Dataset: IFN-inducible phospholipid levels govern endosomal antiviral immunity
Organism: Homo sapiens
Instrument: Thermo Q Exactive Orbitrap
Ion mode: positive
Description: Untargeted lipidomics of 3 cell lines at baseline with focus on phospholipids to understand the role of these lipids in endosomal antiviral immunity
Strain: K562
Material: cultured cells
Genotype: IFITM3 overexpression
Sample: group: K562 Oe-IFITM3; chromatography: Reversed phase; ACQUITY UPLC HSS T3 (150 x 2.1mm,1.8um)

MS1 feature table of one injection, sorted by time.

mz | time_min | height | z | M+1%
444.2989 | 5.43 | 1.1e4 | - | -
195.0878 | 5.43 | 7.8e3 | - | -
655.3158 | 5.44 | 3.7e4 | - | -
595.3821 | 5.44 | 1.9e4 | 1 | 39
488.3254 | 5.44 | 1.5e4 | - | -
631.4531 | 5.44 | 1.1e4 | - | -
780.5468 | 5.44 | 8.4e3 | - | -
295.2270 | 5.44 | 7.6e3 | - | -
820.5992 | 5.46 | 1.5e4 | - | -
552.3591 | 5.46 | 9.8e3 | - | -
151.1232 | 5.46 | 7.1e3 | - | -
298.3470 | 5.47 | 5.5e4 | 1 | 21
544.3402 | 5.47 | 2.0e4 | - | -
127.1255 | 5.47 | 1.5e4 | - | -
187.1443 | 5.47 | 7.6e3 | - | -
452.3222 | 5.47 | 7.5e3 | - | -
258.2429 | 5.47 | 6.2e3 | - | -
411.0938 | 5.49 | 2.8e4 | - | -
297.0826 | 5.49 | 2.4e4 | - | -
223.0637 | 5.49 | 2.4e4 | - | -
520.3401 | 5.49 | 2.3e4 | - | -
389.1118 | 5.49 | 2.0e4 | - | -
777.5761 | 5.50 | 1.4e4 | - | -
225.1851 | 5.50 | 8.1e3 | - | -
155.1069 | 5.50 | 7.9e3 | - | -
612.3589 | 5.50 | 7.9e3 | - | -
470.3689 | 5.50 | 6.8e3 | - | -
141.9892 | 5.50 | 6.7e3 | - | -
168.1133 | 5.50 | 6.2e3 | - | -
567.3297 | 5.52 | 2.1e4 | - | -
454.3741 | 5.52 | 1.8e4 | - | -
175.9853 | 5.52 | 7.3e3 | - | -
568.3392 | 5.53 | 1.8e4 | - | -
314.2691 | 5.53 | 7.0e3 | - | -
644.4945 | 5.56 | 7.8e4 | 1 | 36
732.5468 | 5.56 | 3.8e4 | 1 | 38
132.1332 | 5.56 | 2.2e4 | - | -
393.2400 | 5.56 | 1.2e4 | - | -
692.4944 | 5.56 | 1.0e4 | - | -
736.5208 | 5.56 | 1.0e4 | - | -
141.0914 | 5.56 | 7.9e3 | - | -
216.0910 | 5.56 | 7.7e3 | - | -
178.1592 | 5.56 | 7.2e3 | - | -
899.6129 | 5.56 | 6.8e3 | - | -
618.4215 | 5.56 | 6.7e3 | - | -
257.2670 | 5.56 | 6.4e3 | - | -
507.3296 | 5.58 | 7.0e4 | 1 | 29
551.3558 | 5.58 | 2.7e4 | - | -
587.4267 | 5.58 | 2.3e4 | - | -
269.2476 | 5.58 | 1.8e4 | - | -
249.2485 | 5.58 | 1.3e4 | - | -
492.3639 | 5.58 | 7.0e3 | - | -
199.9955 | 5.58 | 6.5e3 | - | -
171.1129 | 5.58 | 6.1e3 | - | -
543.4006 | 5.59 | 5.3e4 | 1 | 35
523.3036 | 5.59 | 2.3e4 | - | -
370.3319 | 5.59 | 7.2e3 | - | -
227.2119 | 5.59 | 7.0e3 | - | -
164.1435 | 5.59 | 6.6e3 | - | -
223.1541 | 5.59 | 6.2e3 | - | -
604.4060 | 5.61 | 1.4e4 | - | -
403.2328 | 5.61 | 1.3e4 | - | -
192.1384 | 5.61 | 7.0e3 | - | -
482.3244 | 5.62 | 3.0e4 | - | -
502.2932 | 5.62 | 2.7e4 | - | -
235.2334 | 5.62 | 1.8e4 | - | -
470.3507 | 5.62 | 1.1e4 | - | -
572.4536 | 5.62 | 9.4e3 | - | -
239.9777 | 5.62 | 7.6e3 | - | -
185.1286 | 5.62 | 6.3e3 | - | -
602.4756 | 5.62 | 6.0e3 | - | -
666.4340 | 5.64 | 5.4e4 | 1 | 45
688.5206 | 5.64 | 5.1e4 | 1 | 39
544.3402 | 5.64 | 3.7e4 | - | -
197.1978 | 5.64 | 2.5e4 | - | -
528.4265 | 5.64 | 1.8e4 | - | -
410.3479 | 5.64 | 1.4e4 | - | -
460.3540 | 5.64 | 1.3e4 | - | -
235.2285 | 5.64 | 1.3e4 | - | -
221.2183 | 5.64 | 1.1e4 | - | -
400.3517 | 5.64 | 8.8e3 | - | -
362.9572 | 5.64 | 7.5e3 | - | -
181.1225 | 5.64 | 6.4e3 | - | -
183.1495 | 5.64 | 6.1e3 | - | -
186.1854 | 5.64 | 6.1e3 | - | -
428.3849 | 5.65 | 1.2e4 | - | -
452.3218 | 5.65 | 1.0e4 | - | -
486.3787 | 5.65 | 8.4e3 | - | -
382.3428 | 5.65 | 8.1e3 | - | -
242.2844 | 5.65 | 6.4e3 | - | -
648.4680 | 5.67 | 1.1e4 | - | -
238.0152 | 5.67 | 7.2e3 | - | -
324.2900 | 5.67 | 6.8e3 | - | -
520.3403 | 5.68 | 9.0e4 | 1 | 27
244.1910 | 5.68 | 8.6e3 | - | -
168.1133 | 5.68 | 7.4e3 | - | -
172.1697 | 5.68 | 6.2e3 | - | -
878.6412 | 5.70 | 1.2e4 | - | -
529.4302 | 5.70 | 8.5e3 | - | -
369.1252 | 5.70 | 7.8e3 | - | -
169.1772 | 5.70 | 6.5e3 | - | -
463.3031 | 5.71 | 7.2e4 | 1 | 27
197.1918 | 5.71 | 1.7e4 | - | -
479.2774 | 5.71 | 1.7e4 | - | -
448.3384 | 5.71 | 1.0e4 | - | -
157.0973 | 5.71 | 6.3e3 | - | -
288.2899 | 5.73 | 1.8e4 | - | -
421.3358 | 5.73 | 7.3e3 | - | -
175.0013 | 5.73 | 6.5e3 | - | -
218.1906 | 5.73 | 6.1e3 | - | -
426.3244 | 5.74 | 1.1e4 | - | -
144.1021 | 5.74 | 9.1e3 | - | -
132.1218 | 5.74 | 8.1e3 | - | -
213.1486 | 5.74 | 7.5e3 | - | -
155.2082 | 5.74 | 6.9e3 | - | -
485.4032 | 5.74 | 6.7e3 | - | -
398.2987 | 5.74 | 6.3e3 | - | -
515.0077 | 5.74 | 6.3e3 | - | -
600.4683 | 5.77 | 1.1e5 | 1 | 33
834.6146 | 5.77 | 2.6e4 | 1 | 45
237.1376 | 5.77 | 9.5e3 | - | -
151.1232 | 5.77 | 8.3e3 | - | -
618.4209 | 5.77 | 7.3e3 | - | -
285.2254 | 5.77 | 7.1e3 | - | -
182.1906 | 5.77 | 6.8e3 | - | -
156.0421 | 5.77 | 6.2e3 | - | -
502.2931 | 5.80 | 3.3e4 | - | -
604.4421 | 5.80 | 1.0e4 | - | -
632.4358 | 5.80 | 7.5e3 | - | -
175.9853 | 5.80 | 7.3e3 | - | -
790.5886 | 5.80 | 4.4e4 | 1 | 58
419.2768 | 5.80 | 4.1e4 | 1 | 28
397.2950 | 5.80 | 2.8e4 | - | -
484.3998 | 5.80 | 1.7e4 | - | -
198.1985 | 5.80 | 1.3e4 | - | -
560.4157 | 5.80 | 9.9e3 | - | -
435.2508 | 5.80 | 8.5e3 | - | -
283.2263 | 5.80 | 8.4e3 | - | -
196.1811 | 5.80 | 7.6e3 | - | -
163.1231 | 5.80 | 6.6e3 | - | -
271.1540 | 5.80 | 6.4e3 | - | -
426.3424 | 5.80 | 6.3e3 | - | -
182.1654 | 5.80 | 6.3e3 | - | -
528.3087 | 5.83 | 2.4e4 | - | -
478.2934 | 5.83 | 1.6e4 | - | -
197.2098 | 5.83 | 1.4e4 | - | -
156.0788 | 5.83 | 8.9e3 | - | -
169.1767 | 5.83 | 7.8e3 | - | -
232.1447 | 5.83 | 6.8e3 | - | -
516.2081 | 5.83 | 6.1e3 | - | -
570.3556 | 5.83 | 2.6e4 | - | -
197.1926 | 5.83 | 1.8e4 | - | -
152.1072 | 5.83 | 1.1e4 | - | -
444.3798 | 5.83 | 7.8e3 | - | -
225.1963 | 5.83 | 5.8e3 | - | -
411.3218 | 5.86 | 4.7e4 | - | -
357.1471 | 5.86 | 7.6e3 | - | -
384.3344 | 5.86 | 7.1e3 | - | -
192.1384 | 5.86 | 7.0e3 | - | -
197.2136 | 5.86 | 6.8e3 | - | -
298.2378 | 5.86 | 6.3e3 | - | -
466.3295 | 5.86 | 3.8e4 | - | -
747.5658 | 5.86 | 2.6e4 | 1 | 27
375.2507 | 5.86 | 1.2e4 | - | -
516.3896 | 5.86 | 7.8e3 | - | -
155.1006 | 5.86 | 6.7e3 | - | -
343.2956 | 5.86 | 6.6e3 | - | -
302.3055 | 5.89 | 3.8e4 | 1 | 22
199.1694 | 5.89 | 1.4e4 | - | -
162.0088 | 5.89 | 7.6e3 | - | -
235.1697 | 5.89 | 6.8e3 | - | -
175.9853 | 5.89 | 6.6e3 | - | -
132.1551 | 5.89 | 6.1e3 | - | -
746.5623 | 5.92 | 6.5e4 | - | -
295.2268 | 5.92 | 6.6e3 | - | -
370.2953 | 5.92 | 4.9e4 | 1 | 29
183.1019 | 5.92 | 8.0e3 | - | -
157.0973 | 5.92 | 7.1e3 | - | -
385.1781 | 5.92 | 6.2e3 | - | -
371.1625 | 5.95 | 7.0e3 | - | -
132.1343 | 5.95 | 1.5e4 | - | -
702.5363 | 5.98 | 9.7e4 | 1 | 43
475.2974 | 5.98 | 5.8e4 | 1 | 29
492.3239 | 5.98 | 3.3e4 | - | -
528.3084 | 5.98 | 1.9e4 | - | -
533.3487 | 5.98 | 1.2e4 | - | -
227.1280 | 5.98 | 9.0e3 | - | -
165.1388 | 5.98 | 7.1e3 | - | -
491.2923 | 5.98 | 2.9e4 | - | -
426.3691 | 5.98 | 1.8e4 | - | -
197.2109 | 5.98 | 1.7e4 | - | -
632.4363 | 5.98 | 1.2e4 | - | -
127.1280 | 5.98 | 1.1e4 | - | -
169.1775 | 5.98 | 8.2e3 | - | -
430.3219 | 5.98 | 6.4e3 | - | -
270.9568 | 5.98 | 6.1e3 | - | -
302.9741 | 5.98 | 6.1e3 | - | -
182.1905 | 5.98 | 6.0e3 | - | -
424.3634 | 6.01 | 9.8e4 | - | -
235.2504 | 6.01 | 1.1e4 | - | -
587.4266 | 6.01 | 7.3e3 | - | -
183.1942 | 6.01 | 7.2e3 | - | -
218.1906 | 6.01 | 5.9e3 | - | -
155.1069 | 6.02 | 8.6e3 | - | -
225.1850 | 6.02 | 6.5e3 | - | -
328.3211 | 6.04 | 2.0e4 | - | -
546.3559 | 6.04 | 1.5e4 | - | -
526.3144 | 6.04 | 1.4e4 | - | -
473.3450 | 6.04 | 1.3e4 | - | -
285.2424 | 6.04 | 7.8e3 | - | -
227.2118 | 6.04 | 7.5e3 | - | -
427.3053 | 6.05 | 7.0e3 | - | -
273.1673 | 6.05 | 6.6e3 | - | -
399.3582 | 6.07 | 2.3e4 | - | -
263.2371 | 6.07 | 7.6e3 | - | -
351.0015 | 6.07 | 7.4e3 | - | -
177.1388 | 6.07 | 6.3e3 | - | -
132.1465 | 6.08 | 1.3e4 | - | -
326.2690 | 6.08 | 1.1e4 | - | -
314.2691 | 6.08 | 9.0e3 | - | -
126.0916 | 6.08 | 7.5e3 | - | -
466.3933 | 6.08 | 6.7e3 | - | -
197.2136 | 6.08 | 6.6e3 | - | -
362.9572 | 6.08 | 6.3e3 | - | -
179.1756 | 6.08 | 6.2e3 | - | -
198.1987 | 6.10 | 1.6e4 | - | -
201.9757 | 6.10 | 7.0e3 | - | -
594.3763 | 6.10 | 6.5e3 | - | -
167.1181 | 6.11 | 7.0e3 | - | -
153.0911 | 6.11 | 6.9e3 | - | -
204.9541 | 6.11 | 6.5e3 | - | -
465.3902 | 6.13 | 2.3e4 | - | -
197.1923 | 6.13 | 2.1e4 | - | -
183.1790 | 6.13 | 6.7e3 | - | -
518.3221 | 6.14 | 5.8e4 | 1 | 26
425.3667 | 6.14 | 2.9e4 | - | -
429.3190 | 6.14 | 2.6e4 | - | -
132.1331 | 6.14 | 2.3e4 | - | -
197.1923 | 6.14 | 1.9e4 | - | -
407.3368 | 6.14 | 1.4e4 | - | -
141.0913 | 6.14 | 9.6e3 | - | -
249.2431 | 6.14 | 7.6e3 | - | -
343.2957 | 6.14 | 7.1e3 | - | -
166.1228 | 6.14 | 6.9e3 | - | -
196.1891 | 6.14 | 6.5e3 | - | -
522.3559 | 6.16 | 7.0e4 | 1 | 33
141.1328 | 6.16 | 1.5e4 | - | -
210.1970 | 6.16 | 6.2e3 | - | -
249.2486 | 6.17 | 1.7e4 | - | -
591.3879 | 6.17 | 8.4e3 | - | -
186.1854 | 6.17 | 6.9e3 | - | -
244.1910 | 6.17 | 6.6e3 | - | -
178.1592 | 6.17 | 6.4e3 | - | -
132.1222 | 6.19 | 7.0e3 | - | -
848.6299 | 6.20 | 1.8e4 | 1 | 40
363.9551 | 6.20 | 9.9e3 | - | -
258.1380 | 6.20 | 7.6e3 | - | -
237.1375 | 6.20 | 7.6e3 | - | -
305.3033 | 6.20 | 7.2e3 | - | -
318.3005 | 6.20 | 6.3e3 | - | -
441.3206 | 6.22 | 1.9e4 | - | -
221.2181 | 6.22 | 1.2e4 | - | -
254.2480 | 6.22 | 7.1e3 | - | -
433.3320 | 6.22 | 6.4e3 | - | -
476.3583 | 6.23 | 2.6e4 | 1 | 37
259.0968 | 6.23 | 9.2e3 | - | -
642.4785 | 6.23 | 7.0e3 | - | -
184.8891 | 6.23 | 6.8e3 | - | -
380.3372 | 6.25 | 3.9e4 | 1 | 25
421.3636 | 6.25 | 2.9e4 | - | -
363.3104 | 6.25 | 2.6e4 | - | -
132.1340 | 6.25 | 2.2e4 | - | -
385.2924 | 6.25 | 1.4e4 | - | -
238.0359 | 6.25 | 7.8e3 | - | -
228.2324 | 6.26 | 2.7e4 | - | -
127.1269 | 6.26 | 1.8e4 | - | -
262.1501 | 6.26 | 7.5e3 | - | -
724.5104 | 6.26 | 7.4e3 | - | -
171.1128 | 6.26 | 7.1e3 | - | -
327.2014 | 6.26 | 6.8e3 | - | -
804.6038 | 6.28 | 2.5e4 | 1 | 40
454.2925 | 6.28 | 9.5e3 | - | -
182.1654 | 6.29 | 8.1e3 | - | -
480.3086 | 6.31 | 2.7e4 | - | -
550.3503 | 6.31 | 2.6e4 | - | -
242.2115 | 6.31 | 7.9e3 | - | -
183.1942 | 6.31 | 6.8e3 | - | -
172.1697 | 6.31 | 6.2e3 | - | -
263.2371 | 6.31 | 6.2e3 | - | -
286.9307 | 6.31 | 6.1e3 | - | -
197.1939 | 6.32 | 1.3e4 | - | -
547.3607 | 6.32 | 1.3e4 | - | -
235.2504 | 6.32 | 1.1e4 | - | -
531.3872 | 6.32 | 1.1e4 | - | -
341.3052 | 6.32 | 1.0e4 | - | -
156.0788 | 6.32 | 9.0e3 | - | -
231.1857 | 6.32 | 8.8e3 | - | -
302.9742 | 6.32 | 6.8e3 | - | -
195.0879 | 6.32 | 6.5e3 | - | -
221.2112 | 6.32 | 6.2e3 | - | -
544.3377 | 6.34 | 1.9e4 | - | -
144.9276 | 6.34 | 1.2e4 | - | -
344.9846 | 6.34 | 7.9e3 | - | -
150.0268 | 6.34 | 6.7e3 | - | -
760.5780 | 6.35 | 5.0e4 | 1 | 34
220.9712 | 6.35 | 1.1e4 | - | -
340.3940 | 6.35 | 7.9e3 | - | -
351.0016 | 6.35 | 7.6e3 | - | -
151.1232 | 6.35 | 6.5e3 | - | -
612.9841 | 6.35 | 6.3e3 | - | -
251.0468 | 6.37 | 3.0e4 | - | -
487.3608 | 6.37 | 3.0e4 | 1 | 32
319.2846 | 6.37 | 2.0e4 | - | -
377.3376 | 6.37 | 1.7e4 | - | -
503.3348 | 6.37 | 1.6e4 | - | -
421.2250 | 6.37 | 1.1e4 | - | -
421.3354 | 6.37 | 5.8e3 | - | -
336.3110 | 6.38 | 1.4e4 | - | -
598.4524 | 6.38 | 8.7e3 | - | -
183.1494 | 6.38 | 7.3e3 | - | -
270.2428 | 6.38 | 6.6e3 | - | -
164.1436 | 6.38 | 6.3e3 | - | -
155.1002 | 6.40 | 7.2e3 | - | -
485.1127 | 6.41 | 2.2e4 | - | -
523.4320 | 6.41 | 2.0e4 | - | -
141.1329 | 6.41 | 1.5e4 | - | -
336.3261 | 6.43 | 7.5e4 | 1 | 22
716.5518 | 6.43 | 6.1e4 | 1 | 40
412.3901 | 6.43 | 4.0e4 | 1 | 29
376.3187 | 6.43 | 2.0e4 | - | -
197.2107 | 6.43 | 1.3e4 | - | -
464.3586 | 6.43 | 1.3e4 | - | -
132.1548 | 6.43 | 8.3e3 | - | -
428.3849 | 6.44 | 1.1e5 | 1 | 24
392.3135 | 6.44 | 2.7e4 | - | -
421.2713 | 6.44 | 1.8e4 | - | -
295.2268 | 6.44 | 8.2e3 | - | -
285.2425 | 6.44 | 7.4e3 | - | -
128.9537 | 6.47 | 4.2e4 | - | -
132.1333 | 6.47 | 2.6e4 | - | -
505.3844 | 6.47 | 1.2e4 | - | -
384.3583 | 6.47 | 1.1e4 | - | -
319.2994 | 6.47 | 8.1e3 | - | -
167.0340 | 6.47 | 6.9e3 | - | -
185.1286 | 6.47 | 6.4e3 | - | -
508.3037 | 6.47 | 2.6e4 | - | -
141.1329 | 6.47 | 1.6e4 | - | -
554.4266 | 6.47 | 1.1e4 | - | -
249.2671 | 6.47 | 8.1e3 | - | -
644.9322 | 6.47 | 8.0e3 | - | -
474.2682 | 6.47 | 7.0e3 | - | -
186.1854 | 6.47 | 6.8e3 | - | -
672.5258 | 6.50 | 9.7e4 | 1 | 36
443.3345 | 6.50 | 6.9e4 | 1 | 30
479.4057 | 6.50 | 5.9e4 | 1 | 25
402.3578 | 6.50 | 4.6e4 | 1 | 26
480.3090 | 6.50 | 2.2e4 | 1 | 31
191.1545 | 6.50 | 1.1e4 | - | -
459.3083 | 6.50 | 1.1e4 | - | -
214.1803 | 6.50 | 9.2e3 | - | -
476.3069 | 6.50 | 7.2e3 | - | -
421.3521 | 6.50 | 1.1e4 | - | -
346.3317 | 6.50 | 9.8e3 | - | -
210.1970 | 6.50 | 7.5e3 | - | -
275.2584 | 6.53 | 1.0e4 | - | -
247.0040 | 6.53 | 6.6e3 | - | -
508.4577 | 6.53 | 1.3e4 | - | -
490.3739 | 6.53 | 9.7e3 | - | -
362.9571 | 6.53 | 8.7e3 | - | -
237.1375 | 6.53 | 7.0e3 | - | -
165.1388 | 6.53 | 6.2e3 | - | -
352.3211 | 6.56 | 7.4e4 | 1 | 24
132.1435 | 6.56 | 3.0e4 | - | -
235.2503 | 6.56 | 1.5e4 | - | -
163.1231 | 6.56 | 7.5e3 | - | -
480.3460 | 6.56 | 4.4e4 | - | -
374.3030 | 6.56 | 2.1e4 | - | -
734.0199 | 6.56 | 9.9e3 | - | -
453.4415 | 6.56 | 9.7e3 | - | -
185.0825 | 6.56 | 8.8e3 | - | -
452.3218 | 6.56 | 8.4e3 | - | -
288.2535 | 6.56 | 7.8e3 | - | -
351.0016 | 6.56 | 7.6e3 | - | -
225.1964 | 6.56 | 7.2e3 | - | -
357.1474 | 6.56 | 7.2e3 | - | -
482.3611 | 6.59 | 1.7e4 | - | -
439.4259 | 6.59 | 1.4e4 | - | -
684.3957 | 6.59 | 1.2e4 | - | -
225.1486 | 6.59 | 7.6e3 | - | -
201.9757 | 6.59 | 6.7e3 | - | -
711.5051 | 6.59 | 1.9e4 | 2 | 55
510.4001 | 6.59 | 1.0e4 | - | -
551.3553 | 6.59 | 8.8e3 | - | -
141.0913 | 6.59 | 8.2e3 | - | -
155.1005 | 6.59 | 7.5e3 | - | -
129.1105 | 6.59 | 7.2e3 | - | -
415.2822 | 6.59 | 6.1e3 | - | -
394.3530 | 6.62 | 8.2e4 | 1 | 22
435.3795 | 6.62 | 7.9e4 | 1 | 27
372.3474 | 6.62 | 7.0e4 | 1 | 23
